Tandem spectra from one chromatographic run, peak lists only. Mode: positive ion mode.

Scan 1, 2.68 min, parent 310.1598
119.048 7
147.043 14
175.038 32
185.083 5
186.090 72
187.094 11
198.091 7
200.106 61
201.109 8
207.064 30
208.069 3
228.102 11
236.069 4
251.090 100
252.094 12

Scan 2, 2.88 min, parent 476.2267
177.054 11
221.079 100
222.082 12
417.160 5

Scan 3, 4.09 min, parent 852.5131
622.033 1
852.511 100

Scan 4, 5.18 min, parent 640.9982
213.164 7
355.262 100
356.264 35
373.274 21
374.280 12
409.181 37
410.189 10
411.184 5
427.196 19
428.195 6
431.283 5
445.198 19
463.215 12

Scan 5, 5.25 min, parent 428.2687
145.100 6
147.116 6
159.116 9
161.132 4
199.146 6
213.161 10
227.178 6
239.182 6
245.154 5
247.168 5
254.200 5
355.263 100
356.268 32
357.271 5
373.273 6
393.209 8
411.221 19
412.225 5

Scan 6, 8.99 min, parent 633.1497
184.888 7
223.063 5
356.071 4
357.070 4
633.147 100

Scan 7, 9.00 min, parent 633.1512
357.068 6
633.149 100

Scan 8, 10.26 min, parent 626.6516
190.898 4
351.962 3
394.975 3
456.986 4
476.995 3
477.985 4
478.993 7
540.007 6
541.005 13
542.012 7
559.023 7
622.037 4
623.032 100
624.033 75
625.038 9

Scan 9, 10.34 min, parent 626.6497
190.899 5
456.989 3
478.992 6
541.010 12
542.011 6
559.018 6
622.029 3
623.031 100
624.033 68
625.038 8

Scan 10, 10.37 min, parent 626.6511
190.901 5
393.973 3
456.995 3
477.986 4
478.991 6
540.009 4
541.010 11
542.008 8
559.019 6
622.028 4
623.031 100
624.034 74
625.043 6

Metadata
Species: Homo sapiens
Mass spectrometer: impact
Treatment: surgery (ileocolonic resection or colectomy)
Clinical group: Crohn's disease
Material: feces
Data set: SEED Grants - IBD Fecal
Keywords: GNPS, IBD, Fecal, Metabolomics
